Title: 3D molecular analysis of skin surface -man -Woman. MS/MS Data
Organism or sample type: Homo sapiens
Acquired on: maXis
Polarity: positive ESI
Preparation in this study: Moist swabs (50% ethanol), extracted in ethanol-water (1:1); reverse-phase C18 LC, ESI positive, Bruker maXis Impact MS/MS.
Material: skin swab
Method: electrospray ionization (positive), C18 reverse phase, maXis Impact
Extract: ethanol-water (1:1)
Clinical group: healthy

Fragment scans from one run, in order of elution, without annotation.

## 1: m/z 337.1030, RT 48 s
mz;rel. int.
337.104;100
224.083;34
195.967;33
324.123;29
314.051;26
246.068;24
311.180;18
241.889;3

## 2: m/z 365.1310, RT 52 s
mz;rel. int.
365.134;100
341.220;13
180.129;12
331.761;11
272.017;10
269.940;9
363.204;9
285.263;9
324.152;8
347.195;8
233.071;8
236.873;8
244.092;8
320.297;7
326.155;7
331.083;7
323.217;7
243.098;7
230.082;6
248.986;6
354.165;6
249.766;5
359.051;5
206.801;5
251.082;4
249.203;4
312.195;4
336.049;3

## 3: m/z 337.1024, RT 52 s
mz;rel. int.
337.102;100
263.013;15
101.059;14
226.129;14
203.068;13
210.056;13
280.232;11
105.033;9
332.777;5
123.037;3
205.187;3

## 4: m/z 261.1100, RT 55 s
mz;rel. int.
261.109;100
216.940;29
225.008;24
259.259;23
243.141;21
225.133;21

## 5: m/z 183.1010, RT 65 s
mz;rel. int.
141.959;100
97.970;33
143.962;33
100.931;31
113.959;30
121.062;30
167.105;30
181.084;29
130.967;28
159.961;28
139.958;27
165.086;26
145.924;23
146.933;23
99.858;21
143.933;21
149.103;20
118.889;11

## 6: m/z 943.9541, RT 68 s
mz;rel. int.
228.081;100
801.365;97
157.081;73
593.871;73
607.456;68
741.240;51
929.823;49

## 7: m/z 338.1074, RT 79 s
mz;rel. int.
338.105;100
181.079;53
139.009;51
183.098;50
255.969;47
330.189;47
279.057;45
277.198;42
309.209;36
184.207;33
166.807;32
229.023;32
333.169;24

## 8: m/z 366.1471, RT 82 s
mz;rel. int.
366.145;100
269.754;45
281.176;33
243.104;33
325.049;28
77.101;26
307.207;25
273.105;22
360.974;20

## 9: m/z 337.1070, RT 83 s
mz;rel. int.
276.990;100
244.040;96
208.137;94
255.104;92
278.911;89
325.752;89
321.756;85
235.002;74
271.981;74
197.810;72
132.984;66
200.856;64
295.194;57
295.930;57
261.910;53
127.032;49
288.986;49
207.979;47
167.069;40

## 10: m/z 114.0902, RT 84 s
mz;rel. int.
114.089;100
86.255;34

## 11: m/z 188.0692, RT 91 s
mz;rel. int.
188.068;100
139.952;43
145.970;43
171.099;42
103.951;40
144.079;38
121.968;37
147.064;36
118.063;34
134.951;34
170.017;34
150.910;28
145.929;27
167.971;27
170.056;27
170.958;25

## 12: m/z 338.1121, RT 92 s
mz;rel. int.
244.042;100
167.005;91
156.992;74
296.851;74
296.179;72
244.998;71
286.060;62
179.067;59
278.217;57
263.000;55
134.963;52
250.061;52
308.968;47
234.127;29
311.176;28
251.928;26
332.689;22

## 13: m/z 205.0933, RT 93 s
mz;rel. int.
188.068;100
205.097;32
146.065;20
115.059;12
118.070;11
132.078;10
142.062;10
159.091;10
103.048;8
132.042;8
118.882;8
131.077;8
145.929;8
143.072;8
203.182;7
189.075;7
89.904;6
155.075;6
147.059;5
171.211;4
192.110;3
186.097;3

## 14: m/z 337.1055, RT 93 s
mz;rel. int.
337.104;100
199.828;18
157.131;16
278.220;15
317.790;15
294.186;15
259.958;13
291.128;13
163.146;11
250.121;11
335.181;11
263.000;11
335.214;9
239.167;6

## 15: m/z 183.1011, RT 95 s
mz;rel. int.
183.099;100
115.964;44
141.959;22
105.027;21
97.968;20
170.048;20
118.941;20
181.077;19
142.031;18
126.147;16
162.108;15
159.978;14
142.963;11
159.961;11

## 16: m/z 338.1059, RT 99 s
mz;rel. int.
338.108;100
235.943;53
237.063;51
272.773;46
245.001;44
294.217;41
304.993;41
295.204;37
249.750;35
159.116;26
287.118;23
291.964;23
193.155;22

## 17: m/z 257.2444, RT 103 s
mz;rel. int.
257.241;100
176.139;51
181.159;43
165.168;39
179.187;38
213.918;37
93.070;35
139.110;34
202.179;34
153.121;33
241.107;33
172.173;32
110.105;31
170.992;31
215.211;31
232.987;31
237.149;31
167.146;30
232.094;30
157.082;29
168.916;27
208.939;26
229.223;23
125.092;22
201.175;19
167.067;10

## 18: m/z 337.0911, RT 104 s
mz;rel. int.
223.060;100
293.176;81
239.832;76
209.967;71
306.047;68
238.881;67
98.975;65
263.866;63
335.148;57
277.215;56
190.909;54
333.823;54
259.272;52
278.170;52
225.130;51
321.316;48
282.028;43
297.136;43
318.199;41
185.083;38
319.667;35
279.134;33
309.899;32
333.929;32
251.016;29

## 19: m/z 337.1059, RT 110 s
mz;rel. int.
337.101;100
276.937;15
293.182;14
216.038;13
276.205;13
251.013;12
294.241;12
323.923;12
105.036;12
277.040;11
186.081;10
270.100;10
96.068;10
308.084;9
185.810;9
254.024;9
287.047;8
321.231;8
176.869;8
206.892;8
273.088;8
271.007;8
296.344;8
335.210;7
298.992;7
277.202;4

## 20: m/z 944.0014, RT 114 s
mz;rel. int.
943.998;100
904.711;33
901.541;32
741.127;26
851.302;26
405.162;25
819.525;25
676.838;23
831.362;22
637.583;21
681.355;21
862.577;21
603.993;18
822.833;16
921.981;15
733.868;12
727.364;8
224.080;4

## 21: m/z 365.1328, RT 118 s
mz;rel. int.
365.135;100
216.811;14
323.934;13
319.158;12
360.940;11
243.098;10
321.199;10
233.890;10
259.106;10
283.940;10
145.046;9
316.890;9
115.076;9
266.319;9
322.056;9
343.165;9
341.383;9
227.055;8
324.156;8
265.923;8
269.309;8
294.138;8
334.777;8
325.070;8
273.928;7
204.931;7
282.851;7
327.148;7

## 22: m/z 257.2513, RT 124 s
mz;rel. int.
106.001;100
219.212;92
106.855;83
193.911;79
97.107;75
117.066;75
184.994;75
215.158;73
237.226;71
167.142;69
206.123;67
254.869;65
239.235;63
213.125;62
118.956;52
253.827;12

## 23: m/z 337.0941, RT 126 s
mz;rel. int.
244.995;100
330.117;98
327.998;93
139.148;86
106.068;81
204.973;81
134.933;79
157.037;77
329.203;77
311.183;72
318.046;72
225.116;70
207.902;63
152.951;56
279.793;54
230.061;53
313.153;51
335.189;49
285.219;46
283.139;40
143.991;39
300.850;37
308.884;35
297.923;19

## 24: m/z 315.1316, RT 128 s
mz;rel. int.
149.058;100
151.061;34
272.270;33
161.020;32
176.935;29
150.057;28
105.031;19
296.262;14
197.027;5

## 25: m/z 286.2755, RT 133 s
mz;rel. int.
286.276;100
220.996;94
211.128;88
138.972;75
257.242;75
163.143;69

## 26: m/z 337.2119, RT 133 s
mz;rel. int.
317.209;100
295.837;74
220.996;65
219.224;57
314.157;57
309.059;48
296.132;46
213.248;45

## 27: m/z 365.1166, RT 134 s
mz;rel. int.
280.139;100
224.975;70
346.028;68
181.073;67
162.991;61
357.232;59
133.087;57
177.871;57
195.118;55
303.836;55
201.009;52
243.101;52
235.091;42
348.309;41
299.140;39
332.222;38
307.037;30
342.159;16

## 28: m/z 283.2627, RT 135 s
mz;rel. int.
202.111;100
245.004;94
171.143;84
106.076;82
109.103;80
123.077;76
103.080;74
237.213;74
281.206;74
269.175;68
268.144;64
281.096;56
199.120;50
244.226;46
81.038;32
263.120;18

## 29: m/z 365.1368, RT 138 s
mz;rel. int.
365.132;100
301.171;12
126.982;11
363.015;11
323.167;11
363.261;10
233.117;10
350.250;10
268.268;9
320.162;8
274.927;8
286.073;8
187.027;8
270.296;8
97.103;7
224.910;7
337.210;7
341.180;7
287.962;7
363.174;7
239.241;6
291.869;5
318.209;3
208.010;3

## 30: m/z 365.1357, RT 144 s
mz;rel. int.
365.136;100
225.020;10
137.059;8
363.330;8
343.873;7
363.174;7
272.090;7
331.116;7
199.081;7
195.113;7
329.098;7
203.071;6
279.134;6
110.972;6
326.169;6
264.779;6
363.258;6
327.151;5
247.124;5
279.853;5
324.159;5
161.053;5
219.100;5
221.129;4
295.198;4
302.900;3
170.124;3
292.114;2
